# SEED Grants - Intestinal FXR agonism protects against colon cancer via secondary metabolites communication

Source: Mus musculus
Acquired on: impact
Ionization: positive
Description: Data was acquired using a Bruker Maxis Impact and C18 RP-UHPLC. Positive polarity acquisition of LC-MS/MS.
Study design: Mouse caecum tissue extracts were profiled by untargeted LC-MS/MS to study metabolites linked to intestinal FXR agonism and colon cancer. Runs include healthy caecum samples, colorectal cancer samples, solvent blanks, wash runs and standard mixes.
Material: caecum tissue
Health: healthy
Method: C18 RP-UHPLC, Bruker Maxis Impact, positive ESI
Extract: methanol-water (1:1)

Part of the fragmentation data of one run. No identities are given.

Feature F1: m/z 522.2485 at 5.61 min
#Mass,height (%)
220.1101,9
221.1172,4
234.1268,14
235.1339,100
236.1381,34
520.2348,7
522.2513,16

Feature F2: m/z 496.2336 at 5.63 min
#Mass,height (%)
183.1023,43
184.0858,13
197.1174,15
211.1311,9
224.1068,15
225.1129,100
226.1171,14
431.2464,4
449.2620,4

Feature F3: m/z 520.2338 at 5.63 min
#Mass,height (%)
220.1098,9
234.1272,10
235.1339,100
236.1400,30
237.1445,4
395.1740,7
396.1812,11
520.2347,32

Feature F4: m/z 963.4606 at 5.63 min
#Mass,height (%)
120.0823,9
182.0967,6
183.1016,34
185.1092,7
186.0800,6
196.1120,6
197.1167,21
198.1226,8
217.1344,6
242.1938,5
325.1887,6
338.0981,6
343.1946,6
413.2571,6
491.2967,6
494.2485,19
498.2392,5
536.2239,9
586.1599,5
884.4827,6
961.2897,6
963.4597,100

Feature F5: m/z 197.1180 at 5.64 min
#Mass,height (%)
104.0503,3
121.0238,3
131.9289,3
153.0701,7
154.0766,17
155.0832,56
155.1241,4
156.0885,8
165.0717,4
166.0730,11
167.0786,6
168.0860,5
169.0985,4
170.0646,3
178.9959,3
180.0794,13
181.0881,27
182.0948,54
183.0999,11
194.0993,6
195.1008,11
197.1176,100

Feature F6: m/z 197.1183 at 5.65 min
#Mass,height (%)
95.0759,4
107.0479,7
109.1004,3
110.0762,4
128.0587,3
149.0619,3
152.0587,4
153.0659,12
154.0760,15
155.0831,59
156.0872,9
165.0692,12
166.0746,9
167.0796,11
168.0870,12
180.0840,6
181.0867,12
182.0937,51
183.0990,9
194.0983,5
195.1058,7
197.1176,100

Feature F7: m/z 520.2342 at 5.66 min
#Mass,height (%)
220.1106,10
234.1281,18
235.1337,100
236.1392,28
520.2350,12

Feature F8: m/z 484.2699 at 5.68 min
#Mass,height (%)
182.0959,10
183.1023,61
184.1059,8
210.1271,9
211.1337,100
212.1371,14
484.2701,11

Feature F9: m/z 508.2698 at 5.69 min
#Mass,height (%)
183.1050,8
197.1177,24
211.0950,6
220.1117,8
234.1268,16
235.1341,100
236.1414,53
237.1104,4
237.1484,9
268.1329,5
470.2500,5
506.2528,15
508.2686,74

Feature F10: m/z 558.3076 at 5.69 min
#Mass,height (%)
183.1002,23
184.1093,5
197.1188,26
207.0993,5
210.1263,8
211.1008,5
211.1334,41
212.1365,14
235.1336,44
236.1385,12
266.1178,4
266.1547,15
267.1596,100
268.1621,17
337.2364,4
499.2474,5
514.2136,6
524.2634,29
525.2717,14
542.2100,5
556.2926,5

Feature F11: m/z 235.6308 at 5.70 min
#Mass,height (%)
163.0627,5
166.0753,4
181.0865,5
182.0958,16
183.1021,100
184.1060,16
196.1115,5
197.1181,35
198.1229,8

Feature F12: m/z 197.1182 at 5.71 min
#Mass,height (%)
153.0683,5
154.0764,20
155.0836,50
156.0879,9
166.0757,13
167.0823,3
168.0898,4
180.0806,4
181.0873,24
182.0948,62
183.0977,6
194.0967,3
195.1032,12
197.1182,100

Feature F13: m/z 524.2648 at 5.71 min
#Mass,height (%)
183.1041,5
197.1196,29
198.1210,6
211.0943,5
211.1334,5
220.1100,11
221.1159,6
234.1277,20
235.1337,100
236.1396,37
237.1453,6
251.1296,13
254.1188,4
274.1413,4
293.1414,13
522.2556,10
524.2633,31

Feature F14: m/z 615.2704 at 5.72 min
#Mass,height (%)
168.0924,25
197.1171,7
209.1181,7
325.1346,9
326.1391,100
327.1424,28
615.2719,7

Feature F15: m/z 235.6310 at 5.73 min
#Mass,height (%)
163.0618,5
166.0754,5
181.0873,5
182.0954,20
183.1022,100
184.1060,13
196.1114,5
197.1180,29
198.1223,6

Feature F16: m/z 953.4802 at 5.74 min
#Mass,height (%)
196.1114,14
197.1180,100
198.1214,14
211.0970,17
470.2520,4

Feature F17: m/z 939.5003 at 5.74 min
#Mass,height (%)
182.0923,13
183.1018,12
184.1013,7
196.1127,13
197.1175,100
198.1201,11
210.0893,9
211.0963,86
211.1348,9
212.1032,13
437.1928,13
453.1694,13
457.2253,14
458.2289,11
470.2489,7
484.2349,20
485.2472,6
506.2126,15
507.2216,9
522.1738,6
540.1820,6
558.2109,10

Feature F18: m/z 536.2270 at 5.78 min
#Mass,height (%)
183.1023,8
207.1063,6
234.1275,8
235.1329,9
248.1430,14
249.1499,100
250.1560,38
251.1326,5
263.0892,23
265.1049,6
282.1491,6
296.1238,6
298.1422,8
536.2250,46

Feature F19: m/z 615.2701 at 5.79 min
#Mass,height (%)
168.0918,33
325.1341,11
326.1392,100
327.1412,24

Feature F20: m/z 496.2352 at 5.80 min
#Mass,height (%)
182.0967,5
183.1026,35
184.0867,9
224.1072,11
225.1131,100
226.1167,12

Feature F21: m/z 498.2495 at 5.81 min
#Mass,height (%)
183.1022,36
184.0872,10
224.1064,9
225.1129,100
226.1164,15

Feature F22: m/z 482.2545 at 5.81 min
#Mass,height (%)
196.1116,16
197.1183,87
198.1210,12
210.1275,11
211.1337,100
212.1376,16
467.2312,5
482.2544,59

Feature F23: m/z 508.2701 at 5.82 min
#Mass,height (%)
220.1110,5
234.1274,9
235.1339,93
236.1403,45
237.1134,4
237.1439,6
268.1323,4
508.2698,100

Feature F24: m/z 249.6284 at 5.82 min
#Mass,height (%)
156.0492,5
156.0910,9
162.0572,4
163.0618,10
166.0764,9
182.0961,20
183.1016,100
184.1091,20
185.1124,6
225.1114,19
226.1145,4

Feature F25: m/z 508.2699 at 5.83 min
#Mass,height (%)
220.1100,7
234.1272,11
235.1337,100
236.1403,56
237.1131,4
237.1434,9
268.1314,5
508.2692,99

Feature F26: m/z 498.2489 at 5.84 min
#Mass,height (%)
183.1027,35
184.0872,10
224.1066,13
225.1131,100
226.1159,15

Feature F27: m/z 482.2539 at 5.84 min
#Mass,height (%)
196.1113,16
197.1176,100
198.1217,12
210.1280,10
211.0972,5
211.1335,88
212.1373,21
467.2301,5
482.2542,47

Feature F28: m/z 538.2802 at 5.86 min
#Mass,height (%)
183.1019,18
197.1191,4
234.1263,14
235.1345,7
248.1416,12
249.1487,100
250.1543,41
251.1546,6
282.1424,4
536.2595,4
538.2801,98

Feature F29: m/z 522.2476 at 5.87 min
#Mass,height (%)
177.0795,8
197.1173,39
198.1190,16
199.1038,10
211.1290,15
220.1097,12
232.1075,10
233.1168,24
234.1241,18
235.1342,100
236.1005,9
236.1387,53
237.1458,19
249.1103,17
251.1284,19
315.1622,10
357.4310,7
394.1653,9
397.1960,7
398.1954,34
426.1862,8
522.2463,68

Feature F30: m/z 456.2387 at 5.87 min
#Mass,height (%)
182.0964,11
183.1021,88
184.0861,100
185.0888,9
197.1137,5

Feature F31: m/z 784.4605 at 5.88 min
#Mass,height (%)
110.0791,4
126.0541,4
167.0235,6
182.0945,11
183.1020,100
184.1076,15
197.1146,6
211.1294,12
223.0954,5
275.1304,4
472.2322,5
495.3327,8
508.2256,6
509.2279,36
510.2237,15
543.2999,4
719.0085,5
782.4520,5

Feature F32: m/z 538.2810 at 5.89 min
#Mass,height (%)
183.1035,17
184.1070,5
197.1197,4
234.1241,9
235.1319,8
248.1436,13
249.1486,77
250.1557,36
251.1305,5
251.1624,8
263.0587,5
282.1471,8
522.2486,3
538.2811,100

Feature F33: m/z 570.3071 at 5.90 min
#Mass,height (%)
206.0953,11
207.1023,73
208.1068,12
234.1261,4
235.1326,6
248.1409,5
249.1500,35
250.1545,16
267.1615,5
280.1696,4
281.1770,18
512.2625,9
528.2576,10
529.2650,5
537.2721,9
538.2794,100
539.2837,33
540.2822,6
570.3061,21

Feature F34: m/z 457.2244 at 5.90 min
#Mass,height (%)
183.0826,14
183.1024,44
184.0871,100
185.0898,13
197.1176,4

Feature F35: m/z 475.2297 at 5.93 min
#Mass,height (%)
140.0610,5
140.0791,8
156.0739,6
183.1017,100
184.1036,34
189.1032,49
189.8345,6
197.1165,33
201.0835,6
211.0986,7
211.1359,9
253.1186,6
274.1399,7
300.0643,6
324.6619,8
325.1675,12
374.0810,6
389.2234,6
415.2778,9
440.2251,6
458.2353,7
473.3043,6

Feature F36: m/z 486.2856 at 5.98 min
#Mass,height (%)
196.1123,17
197.1180,100
198.1213,14
210.1272,5
211.1337,53
212.1377,9
486.2850,46

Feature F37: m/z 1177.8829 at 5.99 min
#Mass,height (%)
339.2691,7
357.2783,100
358.2820,22
375.2887,13
785.5896,11

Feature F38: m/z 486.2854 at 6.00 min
#Mass,height (%)
196.1117,16
197.1177,100
198.1214,17
210.1270,6
211.1339,54
212.1379,11
484.2678,7
486.2850,31

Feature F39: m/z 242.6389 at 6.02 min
#Mass,height (%)
182.0949,5
183.1035,4
196.1113,12
197.1183,100
198.1210,17
211.1330,8

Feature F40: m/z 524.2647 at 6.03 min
#Mass,height (%)
168.0939,7
183.0993,6
195.1028,5
197.1175,16
211.1359,12
233.0740,9
234.1276,7
235.1322,100
236.1407,55
237.1418,9
249.1125,19
250.1249,6
251.1284,17
268.1303,8
398.1970,30
399.1999,11
426.1898,11
427.1933,5
484.2681,40
485.2699,10
524.2648,57

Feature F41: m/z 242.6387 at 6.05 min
#Mass,height (%)
163.0620,4
182.0943,6
196.1114,14
197.1176,100
198.1210,16
211.1330,8

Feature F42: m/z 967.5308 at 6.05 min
#Mass,height (%)
210.1273,6
211.1337,53
212.1369,8
483.2633,10
484.2693,100
485.2729,33
486.2756,5

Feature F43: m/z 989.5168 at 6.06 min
#Mass,height (%)
211.1348,8
484.2702,8
505.2443,12
506.2513,100
507.2558,31
508.2590,5

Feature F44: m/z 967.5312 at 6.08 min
#Mass,height (%)
210.1273,8
211.1336,60
212.1369,9
483.2639,13
484.2697,100
485.2727,32
486.2728,5

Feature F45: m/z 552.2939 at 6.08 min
#Mass,height (%)
183.0998,4
197.1145,3
207.1026,3
219.1008,2
233.1105,2
234.1285,7
235.1320,11
236.1385,2
237.1455,2
247.1331,2
249.1471,2
262.1570,8
263.1633,45
264.1707,24
265.1421,3
265.1796,4
266.1137,2
267.1528,2
296.1648,4
508.2423,3
522.2432,7
552.2958,100

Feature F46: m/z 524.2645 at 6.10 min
#Mass,height (%)
220.1101,5
234.1271,9
235.1336,100
236.1405,57
237.1446,7
268.1309,7
398.1963,42
399.1994,9
426.1916,11
427.1925,5
524.2642,60

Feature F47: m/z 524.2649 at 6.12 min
#Mass,height (%)
220.1102,6
234.1269,11
235.1337,100
236.1406,65
237.1450,10
268.1310,7
397.1902,5
398.1967,50
399.2001,12
426.1916,14
524.2645,53

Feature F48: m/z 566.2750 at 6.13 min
#Mass,height (%)
292.1331,12
293.1392,100
294.1421,19

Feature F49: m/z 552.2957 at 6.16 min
#Mass,height (%)
183.1003,6
197.1199,4
222.1198,3
234.1266,14
235.1310,9
249.1466,3
262.1590,7
263.1655,61
264.1707,19
296.1599,3
522.2546,6
552.2955,100

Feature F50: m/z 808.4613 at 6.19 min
#Mass,height (%)
182.0952,25
183.1031,100
184.1067,21
197.1195,11
361.2081,4
501.3222,6
502.3118,4
570.2820,4
634.3798,5

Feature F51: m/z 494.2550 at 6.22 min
#Mass,height (%)
220.1114,14
221.1178,100
222.1221,25
223.1272,4
494.2556,26

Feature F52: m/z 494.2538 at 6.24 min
#Mass,height (%)
197.1175,10
211.1320,8
220.1109,9
221.1187,100
222.1231,29
494.2566,23

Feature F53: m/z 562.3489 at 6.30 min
#Mass,height (%)
133.0993,6
159.0623,10
167.0369,6
181.0210,6
183.1025,16
184.1040,11
188.0664,25
197.1170,38
210.1293,13
211.1342,51
212.1444,11
221.1147,8
225.1154,11
235.1332,11
283.2210,6
397.2633,14
398.2847,8
434.2969,6
513.4504,7
524.4188,6
560.3329,27
562.3530,100

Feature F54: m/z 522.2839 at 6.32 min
#Mass,height (%)
125.0023,15
131.0857,7
168.0842,7
183.1044,15
184.0730,100
185.0829,8
197.1177,17
211.1368,12
234.1273,13
235.1318,45
236.1411,17
249.1495,34
250.1574,38
251.1290,18
325.1375,7
338.1395,7
398.2039,12
433.7177,8
435.0565,7
506.2565,8
520.3365,18
522.2838,64

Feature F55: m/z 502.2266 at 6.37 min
#Mass,height (%)
183.1025,36
214.0670,9
228.0846,8
229.0901,100
230.0936,15
231.0862,5

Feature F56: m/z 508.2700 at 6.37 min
#Mass,height (%)
220.1082,5
221.1146,6
234.1268,13
235.1339,100
236.1400,49
237.1448,5
506.2520,36
508.2681,46

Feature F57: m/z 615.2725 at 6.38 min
#Mass,height (%)
168.0931,35
183.1104,5
197.1176,4
323.2229,4
325.1311,13
326.1401,100
327.1435,24
328.1517,8
615.2673,6

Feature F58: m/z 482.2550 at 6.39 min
#Mass,height (%)
109.0634,5
182.0997,6
183.1004,4
196.1111,20
197.1185,100
198.1218,11
203.0992,9
210.1289,5
211.0988,6
211.1336,14
235.1371,14
236.1410,10
482.2506,14

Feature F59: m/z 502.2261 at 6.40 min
#Mass,height (%)
182.0959,5
183.1028,33
184.1050,6
214.0669,8
228.0833,10
229.0902,100
230.0936,13

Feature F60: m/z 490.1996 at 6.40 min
#Mass,height (%)
216.0580,10
217.0635,100
218.0666,16
219.0609,19

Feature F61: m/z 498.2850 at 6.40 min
#Mass,height (%)
182.0954,10
183.1036,41
184.0742,17
195.1048,8
196.1102,41
197.1185,100
198.1227,16
210.1295,10
211.1337,91
212.1357,19
213.0602,9
214.0685,12
225.0654,5
228.0830,43
229.0905,84
483.2610,6
498.2875,56

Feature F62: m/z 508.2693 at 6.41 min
#Mass,height (%)
211.1353,5
220.1170,4
234.1254,9
235.1334,98
236.1396,49
268.1363,6
508.2703,100

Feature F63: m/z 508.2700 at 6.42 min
#Mass,height (%)
220.1103,7
234.1282,10
235.1336,100
236.1410,59
237.1443,8
268.1314,6
508.2700,100
